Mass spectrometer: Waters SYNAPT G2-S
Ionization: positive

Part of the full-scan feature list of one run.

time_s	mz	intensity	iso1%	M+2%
797	601.518	8.7e2	-	-
797	194.140	7.9e2	-	-
797	761.528	7.8e2	-	-
799	896.461	1.2e3	-	-
799	852.614	1.1e3	-	-
799	979.670	1.1e3	-	-
799	925.706	9.3e2	-	-
799	755.535	7.6e2	-	-
799	685.500	7.5e2	-	-
799	838.678	7.1e2	-	-
801	913.670	2.3e3	-	-
801	311.256	1.6e3	-	-
801	796.615	1.5e3	-	-
801	642.526	1.5e3	-	-
801	815.549	1.3e3	-	-
801	737.567	1.3e3	-	-
801	741.525	1.0e3	-	-
801	813.587	1.0e3	-	-
801	264.268	1.0e3	-	-
801	190.109	9.8e2	-	-
801	631.563	9.4e2	-	-
801	960.750	7.7e2	-	-
801	764.601	7.4e2	-	-
801	770.560	7.2e2	-	-
801	954.718	6.8e2	-	-
801	794.613	6.7e2	-	-
803	738.585	1.0e3	-	-
803	729.527	1.0e3	-	-
803	493.388	9.6e2	-	-
803	735.555	7.8e2	-	-
803	736.571	7.7e2	-	-
803	883.602	6.7e2	-	-
803	964.703	6.7e2	-	-
805	954.657	1.5e3	-	-
805	735.514	1.5e3	-	-
805	983.703	1.3e3	-	-
805	841.567	1.2e3	-	-
805	999.687	8.5e2	-	-
805	606.551	7.3e2	-	-
805	901.706	7.1e2	-	-
805	819.579	6.7e2	-	-
808	136.087	1.9e3	-	-
808	631.620	1.3e3	-	-
808	256.263	1.0e3	-	-
808	791.549	1.0e3	-	-
808	791.604	9.1e2	-	-
808	167.129	7.0e2	-	-
808	148.087	6.8e2	-	-
808	337.235	6.8e2	-	-
810	803.549	1.3e3	-	-
810	784.576	1.3e3	-	-
810	800.558	1.2e3	-	-
810	786.593	1.1e3	-	-
810	828.602	9.4e2	-	-
810	747.520	8.6e2	-	-
810	831.613	7.8e2	-	-
810	818.565	7.7e2	-	-
812	619.621	3.7e3	-	-
812	591.496	3.6e3	-	-
812	987.660	1.3e3	-	-
812	837.679	1.1e3	66	-
812	807.569	9.4e2	-	-
812	297.216	8.5e2	-	-
812	797.621	8.4e2	-	-
812	859.570	7.0e2	-	-
812	884.704	6.9e2	-	-
812	897.643	6.8e2	-	-
814	550.628	5.3e3	41	-
814	867.580	1.9e3	-	-
814	682.541	1.2e3	-	-
814	547.470	1.2e3	-	-
814	340.321	1.2e3	-	-
814	413.266	1.1e3	-	-
814	775.603	1.1e3	-	-
814	803.595	1.0e3	-	-
814	607.468	9.9e2	-	-
814	811.560	9.0e2	-	-
814	805.551	8.6e2	-	-
814	958.715	8.3e2	-	-
814	985.720	8.3e2	-	-
814	429.241	7.6e2	-	-
814	978.778	7.1e2	-	-
814	616.501	7.0e2	-	-
814	783.612	6.9e2	-	-
816	270.279	4.3e3	-	-
816	955.686	2.2e3	-	-
816	816.701	2.0e3	41	-
816	979.683	1.3e3	-	-
816	282.279	1.2e3	-	-
816	393.298	9.9e2	-	-
816	620.543	8.3e2	-	-
816	789.523	8.2e2	-	-
816	925.622	8.0e2	-	-
816	368.339	6.8e2	-	-
816	855.669	6.8e2	-	-
820	827.592	1.2e3	-	-
820	956.659	1.2e3	-	-
820	965.702	1.1e3	-	-
820	813.590	1.0e3	-	-
820	109.076	9.4e2	-	-
